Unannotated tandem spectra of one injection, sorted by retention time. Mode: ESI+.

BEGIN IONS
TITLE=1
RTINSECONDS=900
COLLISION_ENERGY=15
281.0512 999
283.2630 859
309.2790 586
311.2943 498
341.0178 525
355.0697 764
429.0889 714
550.6285 921
904.8328 641
930.8474 440
END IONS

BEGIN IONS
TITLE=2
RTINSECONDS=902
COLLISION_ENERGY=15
281.0511 776
283.2630 834
309.2790 619
311.2944 491
341.0183 462
355.0702 705
429.0887 610
550.6282 999
904.8323 566
930.8478 579
END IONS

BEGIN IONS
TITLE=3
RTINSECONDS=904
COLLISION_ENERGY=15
89.0598 436
281.0513 467
283.2631 762
309.2789 611
311.2942 481
355.0699 466
429.0888 449
550.6284 999
930.8481 673
931.8512 408
END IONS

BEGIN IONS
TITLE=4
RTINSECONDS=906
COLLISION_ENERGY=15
281.0514 442
283.2631 716
309.2786 601
311.2945 505
355.0700 559
429.0887 435
550.6282 999
551.6310 421
930.8482 631
931.8514 411
END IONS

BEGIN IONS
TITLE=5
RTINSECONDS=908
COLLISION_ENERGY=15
89.0598 441
281.0515 453
283.2632 647
309.2789 559
311.2944 454
355.0698 498
550.6287 999
551.6318 438
910.6622 436
930.8484 488
END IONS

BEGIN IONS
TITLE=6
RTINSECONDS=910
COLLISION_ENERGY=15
89.0599 457
133.0860 437
281.0513 465
283.2631 631
309.2787 504
311.2944 487
355.0701 419
550.6282 999
551.6319 416
910.6623 426
END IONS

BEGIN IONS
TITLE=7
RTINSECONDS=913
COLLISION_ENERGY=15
89.0599 379
221.0843 438
281.0511 778
283.2630 532
309.2785 385
311.2943 421
355.0699 999
429.0883 429
550.6280 892
551.6311 376
END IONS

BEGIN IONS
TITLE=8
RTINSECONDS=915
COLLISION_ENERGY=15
221.0844 355
281.0511 687
283.2631 282
355.0699 999
356.0705 324
429.0886 354
550.6283 375
1054.2974 298
1055.2982 311
1056.2970 314
END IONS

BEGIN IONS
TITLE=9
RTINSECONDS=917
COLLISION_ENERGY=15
221.0843 318
281.0513 654
283.2630 279
355.0699 999
356.0707 332
429.0887 372
550.6283 317
1054.2977 318
1055.2993 322
1056.2977 317
END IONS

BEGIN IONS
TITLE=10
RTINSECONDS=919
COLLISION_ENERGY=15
281.0512 638
283.2634 395
311.2943 362
355.0700 999
356.0708 330
429.0887 410
550.6282 431
906.8478 339
932.8635 359
1055.2976 338
END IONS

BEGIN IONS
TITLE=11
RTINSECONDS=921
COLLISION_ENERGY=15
281.0514 603
283.2631 647
311.2944 694
355.0703 925
467.4096 617
493.4251 543
495.4405 625
550.6284 811
932.8644 999
933.8680 634
END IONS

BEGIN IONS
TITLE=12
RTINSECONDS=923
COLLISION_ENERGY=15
283.2629 662
311.2940 727
355.0697 801
467.4089 804
493.4247 839
495.4394 775
550.6278 988
913.7458 630
932.8635 999
933.8665 630
END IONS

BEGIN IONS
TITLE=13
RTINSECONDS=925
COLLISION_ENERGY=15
283.2631 471
311.2944 573
355.0699 565
467.4093 717
493.4249 999
495.4400 750
521.4560 630
550.6284 791
932.8641 520
958.8794 493
END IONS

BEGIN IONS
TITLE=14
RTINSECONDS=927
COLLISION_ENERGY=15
355.0700 458
467.4088 518
481.4247 433
493.4249 999
495.4396 589
521.4558 668
550.6283 657
760.8628 848
761.8660 476
769.6313 441
END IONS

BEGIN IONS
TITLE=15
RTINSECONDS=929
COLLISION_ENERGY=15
355.0700 632
481.4249 449
493.4250 999
495.4397 466
519.4409 408
521.4562 686
550.6282 537
760.8634 778
761.8663 426
769.6320 454
END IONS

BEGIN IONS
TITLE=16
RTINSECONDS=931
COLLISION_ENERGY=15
221.0844 418
281.0512 599
355.0699 999
429.0885 726
481.4250 414
493.4247 718
495.4393 347
519.4405 414
521.4555 560
550.6279 387
END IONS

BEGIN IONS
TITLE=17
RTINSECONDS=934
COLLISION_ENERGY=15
281.0513 519
355.0700 999
429.0887 743
481.4253 374
493.4251 447
519.4410 379
521.4559 373
1128.3177 471
1129.3181 527
1130.3173 528
END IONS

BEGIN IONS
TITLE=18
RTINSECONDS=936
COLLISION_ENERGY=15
355.0700 886
429.0888 635
481.4250 863
493.4252 873
495.4399 631
507.4406 999
509.4557 618
519.4405 819
521.4557 802
547.4720 559
END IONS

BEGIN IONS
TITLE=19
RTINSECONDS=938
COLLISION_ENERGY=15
355.0705 430
481.4252 657
493.4251 589
495.4402 571
507.4407 999
509.4552 511
519.4407 583
521.4556 644
535.4719 507
547.4718 419
END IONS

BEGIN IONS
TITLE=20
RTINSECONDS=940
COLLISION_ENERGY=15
355.0705 393
481.4251 536
493.4252 514
495.4405 659
507.4407 999
509.4553 479
519.4407 447
521.4560 644
535.4716 531
783.6474 424
END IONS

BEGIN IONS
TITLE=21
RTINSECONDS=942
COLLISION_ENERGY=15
481.4252 473
493.4253 460
495.4404 793
507.4406 999
509.4550 457
521.4558 707
523.4712 407
533.4563 375
535.4716 570
783.6470 423
END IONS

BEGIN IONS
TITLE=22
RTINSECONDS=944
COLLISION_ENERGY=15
481.4254 398
493.4253 434
495.4404 999
507.4406 892
509.4558 469
521.4566 842
523.4714 516
533.4565 501
535.4714 577
547.4719 382
END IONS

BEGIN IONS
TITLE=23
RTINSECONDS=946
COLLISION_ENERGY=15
281.0511 474
355.0699 523
429.0885 481
495.4403 999
507.4405 614
521.4562 816
523.4712 507
533.4563 434
788.8940 755
789.8979 458
END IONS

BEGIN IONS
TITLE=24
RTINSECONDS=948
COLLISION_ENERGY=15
281.0512 428
355.0699 529
429.0886 474
493.4248 286
495.4404 742
507.4407 323
521.4564 707
523.4711 376
788.8947 999
789.8976 595
END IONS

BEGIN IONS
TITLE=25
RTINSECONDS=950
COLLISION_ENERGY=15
493.4251 313
495.4404 767
507.4407 276
509.4559 292
521.4563 999
522.4599 336
523.4707 415
547.4722 280
549.4871 330
788.8945 451
END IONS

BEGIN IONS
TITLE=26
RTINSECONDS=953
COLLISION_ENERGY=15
495.4405 441
509.4561 303
521.4563 999
522.4597 340
523.4703 303
535.4719 210
547.4719 357
549.4872 321
792.7076 239
797.6632 237
END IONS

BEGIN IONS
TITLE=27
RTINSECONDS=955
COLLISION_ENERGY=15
495.4402 348
509.4557 411
521.4559 999
522.4595 345
523.4697 275
535.4712 263
547.4716 532
549.4861 355
792.7068 236
797.6627 228
END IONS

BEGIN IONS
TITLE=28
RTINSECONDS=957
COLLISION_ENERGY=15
495.4409 405
507.4407 236
509.4562 683
521.4562 999
522.4598 339
523.4704 315
535.4720 438
547.4721 821
548.4756 302
549.4866 433
END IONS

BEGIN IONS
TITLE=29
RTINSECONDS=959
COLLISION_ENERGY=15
355.0702 349
495.4406 471
507.4407 329
509.4561 941
521.4562 963
523.4708 413
535.4719 796
547.4720 999
548.4753 359
549.4865 469
END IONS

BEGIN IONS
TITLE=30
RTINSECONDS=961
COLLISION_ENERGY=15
355.0702 481
495.4407 383
509.4563 833
521.4564 819
523.4712 443
535.4722 999
536.4755 352
537.4861 314
547.4722 688
549.4868 429
END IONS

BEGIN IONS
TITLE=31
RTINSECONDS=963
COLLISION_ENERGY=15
495.4408 291
509.4563 641
521.4565 627
523.4713 447
535.4722 999
536.4756 351
537.4859 282
547.4722 485
549.4872 399
806.7233 258
END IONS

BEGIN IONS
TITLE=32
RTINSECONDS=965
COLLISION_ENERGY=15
495.4403 309
509.4559 521
521.4563 479
523.4713 519
535.4719 999
536.4754 356
547.4717 430
549.4868 430
561.4875 276
806.7229 273
END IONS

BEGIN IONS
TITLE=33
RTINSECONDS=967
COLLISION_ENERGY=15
495.4406 465
509.4561 517
521.4562 505
523.4715 848
535.4719 999
536.4755 351
537.4855 305
547.4717 403
549.4872 565
561.4877 367
END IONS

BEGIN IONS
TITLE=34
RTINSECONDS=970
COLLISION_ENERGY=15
495.4407 488
509.4561 377
521.4564 522
523.4718 999
524.4752 340
535.4720 637
537.4863 249
547.4720 256
549.4874 652
561.4876 268
END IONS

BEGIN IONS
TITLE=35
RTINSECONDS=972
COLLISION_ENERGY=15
495.4406 307
509.4560 249
521.4562 593
523.4717 999
524.4752 336
535.4719 439
549.4874 869
550.4910 308
551.5008 236
794.7233 266
END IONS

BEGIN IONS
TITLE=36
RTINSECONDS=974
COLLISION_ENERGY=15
521.4561 441
523.4716 660
524.4750 221
535.4716 245
537.4867 207
547.4719 240
549.4874 999
550.4908 362
575.5029 319
820.7382 233
END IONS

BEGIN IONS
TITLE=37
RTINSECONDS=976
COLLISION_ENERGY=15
509.4560 244
521.4562 262
523.4716 436
535.4719 205
537.4872 280
547.4718 277
549.4874 999
550.4908 366
575.5032 427
820.7385 236
END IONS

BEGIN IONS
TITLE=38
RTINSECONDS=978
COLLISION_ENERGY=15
509.4562 340
521.4564 238
523.4716 526
535.4719 329
537.4871 564
547.4720 295
549.4875 999
550.4909 356
563.5029 230
575.5033 524
END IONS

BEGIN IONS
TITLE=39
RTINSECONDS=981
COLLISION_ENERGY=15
509.4563 434
523.4718 640
535.4720 540
537.4871 897
538.4908 308
549.4875 999
550.4910 356
563.5032 487
575.5032 488
808.7390 264
END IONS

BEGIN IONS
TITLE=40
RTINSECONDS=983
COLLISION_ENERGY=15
509.4562 316
523.4717 529
535.4719 657
537.4871 999
538.4909 342
549.4875 982
550.4910 352
551.5013 310
563.5031 695
575.5032 441
END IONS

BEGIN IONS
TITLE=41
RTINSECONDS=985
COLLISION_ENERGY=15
523.4717 546
535.4719 659
537.4870 999
538.4908 347
549.4874 861
550.4910 304
551.5020 410
563.5030 874
564.5068 315
575.5030 421
END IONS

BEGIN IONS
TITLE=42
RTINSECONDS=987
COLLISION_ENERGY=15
523.4722 846
535.4722 536
537.4874 999
538.4911 340
549.4880 867
551.5029 639
563.5032 950
564.5070 343
575.5035 385
834.7547 312
END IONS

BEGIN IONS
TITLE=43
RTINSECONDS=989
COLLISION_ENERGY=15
523.4721 999
524.4752 346
537.4871 601
549.4875 746
550.4910 269
551.5026 790
552.5063 267
563.5029 521
575.5031 263
577.5182 334
END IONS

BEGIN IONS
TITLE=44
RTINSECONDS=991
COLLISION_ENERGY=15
523.4720 981
524.4750 340
537.4872 409
549.4875 999
550.4907 364
551.5024 968
552.5061 330
563.5029 346
575.5031 364
577.5184 571
END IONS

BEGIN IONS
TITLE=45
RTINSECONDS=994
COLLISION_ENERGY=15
523.4719 372
537.4875 292
549.4878 999
550.4910 369
551.5027 915
552.5064 311
575.5034 513
577.5187 771
578.5223 288
601.5189 333
END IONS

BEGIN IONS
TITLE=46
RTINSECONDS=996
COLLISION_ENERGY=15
523.4719 369
537.4874 666
549.4878 999
550.4911 364
551.5027 927
575.5035 620
577.5187 973
578.5223 355
603.5339 370
848.7705 328
END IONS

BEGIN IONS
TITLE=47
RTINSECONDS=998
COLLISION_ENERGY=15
537.4874 999
538.4910 354
549.4876 757
551.5029 927
552.5065 323
563.5032 565
565.5181 447
575.5032 494
577.5186 839
578.5221 305
END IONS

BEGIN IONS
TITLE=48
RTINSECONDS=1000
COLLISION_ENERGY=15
537.4875 999
538.4910 355
549.4878 387
551.5032 752
552.5068 269
563.5032 683
565.5181 473
575.5033 260
577.5187 589
836.7710 262
END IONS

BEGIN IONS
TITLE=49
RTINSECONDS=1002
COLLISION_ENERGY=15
537.4872 943
538.4909 337
549.4874 361
551.5028 865
552.5065 304
563.5031 999
564.5065 369
565.5177 638
577.5186 679
836.7701 350
END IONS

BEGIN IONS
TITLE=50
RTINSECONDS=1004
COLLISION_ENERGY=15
537.4875 675
549.4878 280
551.5033 999
552.5068 360
563.5032 827
564.5068 307
565.5182 643
577.5189 655
578.5225 246
591.5341 314
END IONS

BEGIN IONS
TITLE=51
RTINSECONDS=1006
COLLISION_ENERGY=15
537.4875 283
551.5035 999
552.5068 366
563.5034 328
565.5184 342
577.5189 626
578.5226 240
579.5320 170
591.5342 172
603.5347 347
END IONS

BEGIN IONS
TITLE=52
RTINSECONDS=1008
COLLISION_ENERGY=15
551.5031 787
552.5067 306
563.5031 199
565.5179 217
577.5192 999
578.5224 401
579.5314 203
603.5352 852
604.5383 352
850.7866 186
END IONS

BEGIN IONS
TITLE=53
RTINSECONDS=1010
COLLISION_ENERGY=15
551.5030 999
552.5067 367
577.5188 796
578.5225 300
579.5306 158
603.5352 609
604.5382 252
850.7856 156
876.8016 130
902.8166 118
END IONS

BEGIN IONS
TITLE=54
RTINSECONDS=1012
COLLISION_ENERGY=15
551.5032 854
552.5065 312
565.5186 256
577.5189 999
578.5223 392
579.5323 327
603.5348 632
604.5376 253
605.5475 214
876.8016 206
END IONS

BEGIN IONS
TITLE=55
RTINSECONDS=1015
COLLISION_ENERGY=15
551.5035 803
552.5071 291
565.5189 999
566.5228 372
577.5190 862
578.5228 324
579.5334 373
591.5348 372
603.5345 441
605.5490 272
END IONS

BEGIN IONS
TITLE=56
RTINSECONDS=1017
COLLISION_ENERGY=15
537.4876 244
551.5033 578
552.5070 208
565.5187 999
566.5225 371
577.5190 534
579.5336 342
591.5347 460
603.5344 242
864.8021 224
END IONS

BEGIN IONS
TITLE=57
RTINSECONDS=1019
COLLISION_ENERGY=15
537.4878 278
551.5035 550
563.5037 245
565.5189 999
566.5226 368
577.5192 525
579.5341 480
591.5349 597
605.5496 246
864.8013 283
END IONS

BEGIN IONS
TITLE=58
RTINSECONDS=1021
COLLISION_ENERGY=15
551.5033 711
563.5036 323
565.5189 999
566.5225 360
577.5190 634
579.5341 793
591.5349 664
593.5493 382
603.5347 302
605.5497 384
END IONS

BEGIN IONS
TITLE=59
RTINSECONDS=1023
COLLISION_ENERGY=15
551.5034 779
552.5069 280
565.5193 612
577.5193 607
579.5344 999
580.5380 370
591.5347 371
593.5496 279
603.5347 301
605.5500 579
END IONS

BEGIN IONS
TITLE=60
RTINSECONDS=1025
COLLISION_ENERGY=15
551.5032 540
552.5067 194
577.5187 453
579.5344 999
580.5377 380
603.5342 220
605.5500 685
606.5535 268
852.8010 176
878.8166 223
END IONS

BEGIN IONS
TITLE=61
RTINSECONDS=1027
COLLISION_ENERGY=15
551.5031 495
577.5189 474
578.5222 183
579.5343 999
580.5378 378
603.5341 219
605.5500 720
606.5533 289
607.5633 210
878.8166 267
END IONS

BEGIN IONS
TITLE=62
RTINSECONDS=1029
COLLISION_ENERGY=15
549.4874 322
551.5030 607
577.5187 660
579.5341 999
580.5378 372
603.5342 331
605.5497 909
606.5535 358
607.5645 498
878.8174 383
END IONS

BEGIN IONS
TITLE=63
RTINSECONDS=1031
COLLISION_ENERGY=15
537.4872 446
549.4872 522
551.5029 839
565.5187 761
577.5186 779
579.5341 999
593.5499 841
605.5497 842
607.5646 586
633.5808 546
END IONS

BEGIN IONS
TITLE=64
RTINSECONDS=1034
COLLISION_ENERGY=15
537.4872 496
549.4871 462
551.5029 769
565.5186 702
577.5187 623
579.5340 676
593.5499 999
607.5651 503
621.5803 482
892.8325 492
END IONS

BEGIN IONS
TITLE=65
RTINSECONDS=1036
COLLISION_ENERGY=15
537.4872 579
549.4874 639
551.5029 999
565.5183 637
577.5187 816
579.5336 681
593.5500 895
607.5651 630
621.5808 723
892.8325 581
END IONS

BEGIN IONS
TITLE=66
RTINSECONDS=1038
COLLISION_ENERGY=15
537.4872 514
549.4874 636
551.5029 999
565.5186 455
577.5189 784
579.5338 625
593.5500 455
607.5652 602
621.5809 619
647.5970 564
END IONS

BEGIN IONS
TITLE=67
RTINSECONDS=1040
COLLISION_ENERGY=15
549.4875 462
551.5030 850
577.5189 627
579.5342 913
605.5500 461
607.5656 999
608.5693 387
633.5815 588
635.5961 404
906.8488 368
END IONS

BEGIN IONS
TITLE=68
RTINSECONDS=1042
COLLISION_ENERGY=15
551.5029 466
577.5188 370
579.5342 777
605.5496 310
607.5655 999
608.5688 388
633.5814 421
635.5962 385
880.8322 337
906.8482 330
END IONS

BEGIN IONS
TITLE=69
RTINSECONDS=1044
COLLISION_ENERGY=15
549.4874 457
551.5028 561
577.5188 507
579.5341 539
607.5659 770
633.5812 546
635.5968 999
636.6005 403
661.6125 699
906.8488 559
END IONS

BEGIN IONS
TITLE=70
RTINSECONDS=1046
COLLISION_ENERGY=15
549.4875 416
551.5030 497
577.5192 424
621.5818 370
635.5972 724
649.6125 353
661.6128 999
662.6166 446
906.8487 331
932.8643 364
END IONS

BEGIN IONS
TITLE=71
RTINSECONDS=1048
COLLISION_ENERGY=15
537.4872 427
549.4875 506
551.5029 614
577.5187 482
621.5815 618
635.5970 600
649.6127 999
650.6160 424
661.6127 960
920.8643 534
END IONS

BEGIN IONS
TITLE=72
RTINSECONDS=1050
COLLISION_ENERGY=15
549.4875 377
551.5029 472
577.5190 354
621.5815 416
635.5971 474
649.6125 999
650.6163 435
661.6131 460
675.6285 577
920.8638 526
END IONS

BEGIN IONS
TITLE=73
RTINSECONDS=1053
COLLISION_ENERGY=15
549.4877 394
551.5031 500
577.5192 360
635.5974 404
649.6133 999
650.6169 424
661.6135 459
663.6284 429
675.6291 730
920.8647 463
END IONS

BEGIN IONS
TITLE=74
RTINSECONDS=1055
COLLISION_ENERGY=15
549.4876 528
551.5030 659
577.5188 508
607.5659 999
635.5975 780
649.6129 711
661.6127 805
663.6276 910
675.6287 657
908.8644 513
END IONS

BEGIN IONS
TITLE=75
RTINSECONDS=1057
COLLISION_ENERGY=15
523.4719 392
549.4877 440
607.5660 827
635.5975 773
661.6130 565
663.6281 999
664.6321 430
689.6442 401
908.8640 458
934.8798 460
END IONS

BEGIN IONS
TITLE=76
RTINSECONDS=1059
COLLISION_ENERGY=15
549.4878 407
551.5023 234
635.5975 270
649.6133 233
661.6132 486
663.6284 999
664.6321 431
689.6444 456
934.8802 433
935.8834 281
END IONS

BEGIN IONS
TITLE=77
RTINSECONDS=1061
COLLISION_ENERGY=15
537.4877 394
549.4876 501
551.5028 399
649.6133 771
661.6132 435
663.6283 999
664.6320 448
675.6290 362
677.6438 615
689.6444 751
END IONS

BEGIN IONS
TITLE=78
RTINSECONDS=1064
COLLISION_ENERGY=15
537.4874 418
549.4875 440
551.5026 369
649.6128 813
663.6280 737
675.6282 502
677.6436 999
678.6475 440
689.6440 435
948.8956 564
END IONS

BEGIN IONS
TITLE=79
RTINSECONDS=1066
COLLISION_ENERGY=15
537.4875 376
549.4878 374
551.5027 366
649.6132 579
663.6284 679
675.6285 478
677.6437 999
678.6477 440
703.6599 365
948.8958 538
END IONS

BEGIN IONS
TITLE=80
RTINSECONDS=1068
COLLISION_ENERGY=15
537.4879 414
549.4879 381
551.5030 551
663.6286 828
664.6322 370
675.6289 385
677.6440 999
678.6476 439
689.6447 464
703.6599 418
END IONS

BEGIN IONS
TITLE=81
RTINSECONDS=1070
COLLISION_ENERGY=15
549.4878 235
551.5033 509
577.5191 324
663.6287 999
664.6321 450
677.6442 420
689.6444 474
691.6588 362
936.8947 307
962.9109 335
END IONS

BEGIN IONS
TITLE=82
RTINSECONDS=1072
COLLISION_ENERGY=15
551.5032 435
577.5192 330
663.6289 999
664.6323 454
677.6445 277
689.6445 498
691.6593 551
936.8960 283
962.9120 393
963.9151 259
END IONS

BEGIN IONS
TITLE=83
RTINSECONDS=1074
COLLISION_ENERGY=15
549.4877 360
551.5029 562
577.5187 403
663.6284 516
677.6439 999
678.6475 457
689.6443 465
691.6591 734
950.9117 353
962.9117 340
END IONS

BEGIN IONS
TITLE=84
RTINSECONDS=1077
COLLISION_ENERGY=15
551.5029 461
577.5188 330
663.6284 301
677.6440 999
678.6478 458
691.6595 434
703.6597 357
705.6743 349
950.9122 361
976.9275 385
END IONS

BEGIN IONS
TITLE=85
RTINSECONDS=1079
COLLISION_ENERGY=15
537.4874 327
551.5031 526
577.5189 384
677.6441 999
678.6477 448
691.6597 592
703.6595 418
705.6743 491
950.9108 313
976.9270 452
END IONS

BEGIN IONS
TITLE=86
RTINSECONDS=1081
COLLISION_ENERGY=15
537.4873 439
549.4874 510
551.5031 821
577.5187 582
677.6443 835
691.6597 999
692.6635 449
703.6600 442
705.6748 670
717.6757 450
END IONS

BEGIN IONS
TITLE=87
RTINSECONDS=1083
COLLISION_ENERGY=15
549.4880 345
551.5031 614
577.5188 422
663.6284 293
677.6442 290
691.6599 999
692.6635 464
717.6756 406
964.9274 346
990.9426 336
END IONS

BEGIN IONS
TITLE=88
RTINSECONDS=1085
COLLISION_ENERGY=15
549.4873 260
551.5029 503
577.5186 385
691.6594 999
692.6630 466
717.6754 392
719.6896 297
964.9260 304
990.9418 353
991.9451 243
END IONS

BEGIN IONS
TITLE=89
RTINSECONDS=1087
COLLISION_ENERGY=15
537.4872 469
549.4872 609
551.5028 911
577.5187 732
691.6597 999
692.6631 476
705.6752 842
717.6754 593
719.6900 674
990.9424 516
END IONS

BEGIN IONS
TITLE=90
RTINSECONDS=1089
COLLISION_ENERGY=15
537.4872 455
549.4875 502
551.5029 909
577.5187 610
579.5336 508
691.6594 559
705.6751 999
706.6788 465
978.9424 465
1004.9585 450
END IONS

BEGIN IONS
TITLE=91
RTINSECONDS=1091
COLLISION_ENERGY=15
537.4874 527
549.4875 589
551.5031 999
565.5186 454
577.5189 720
579.5339 475
691.6598 460
705.6752 927
719.6910 461
1004.9575 444
END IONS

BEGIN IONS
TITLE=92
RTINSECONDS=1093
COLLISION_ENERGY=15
523.4720 475
537.4869 488
549.4877 652
551.5028 999
565.5185 369
577.5189 718
579.5332 407
705.6752 450
719.6903 400
745.7065 477
END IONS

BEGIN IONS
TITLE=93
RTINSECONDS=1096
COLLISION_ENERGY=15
523.4720 472
537.4875 478
549.4875 758
551.5031 999
577.5190 740
579.5339 449
719.6915 903
720.6947 439
745.7073 486
773.7374 467
END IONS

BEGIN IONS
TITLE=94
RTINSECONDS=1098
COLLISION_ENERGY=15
523.4719 459
537.4873 565
549.4874 707
551.5031 999
563.5035 385
565.5182 381
577.5190 740
579.5336 421
719.6911 709
1018.9745 393
END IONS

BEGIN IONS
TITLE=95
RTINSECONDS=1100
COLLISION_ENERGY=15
523.4721 445
537.4873 591
549.4875 693
551.5031 999
552.5063 365
563.5029 435
565.5184 404
577.5189 709
579.5337 633
603.5346 344
END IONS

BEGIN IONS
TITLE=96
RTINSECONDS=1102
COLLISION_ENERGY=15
523.4718 455
537.4871 564
549.4874 686
551.5027 999
552.5064 361
563.5031 414
565.5181 383
577.5184 723
579.5338 498
733.7064 372
END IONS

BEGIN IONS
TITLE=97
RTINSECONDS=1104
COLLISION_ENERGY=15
523.4719 431
537.4872 470
549.4872 616
551.5027 999
552.5066 348
563.5028 360
577.5186 727
579.5331 375
603.5344 340
773.7372 357
END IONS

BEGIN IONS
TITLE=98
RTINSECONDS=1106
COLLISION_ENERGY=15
523.4718 449
537.4871 479
549.4875 639
551.5027 999
552.5067 362
563.5034 348
577.5189 766
579.5331 347
603.5344 353
773.7381 470
END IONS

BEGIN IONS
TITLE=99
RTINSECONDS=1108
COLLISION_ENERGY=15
523.4718 471
537.4874 525
549.4874 690
551.5027 999
552.5065 381
563.5031 376
565.5179 385
577.5187 767
579.5333 387
747.7217 383
END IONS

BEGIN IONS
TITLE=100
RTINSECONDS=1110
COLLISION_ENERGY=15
523.4719 514
537.4872 549
549.4871 754
550.6280 397
551.5023 999
563.5032 400
565.5181 400
577.5186 759
579.5337 479
603.5342 376
END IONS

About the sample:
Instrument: Waters SYNAPT G2-S
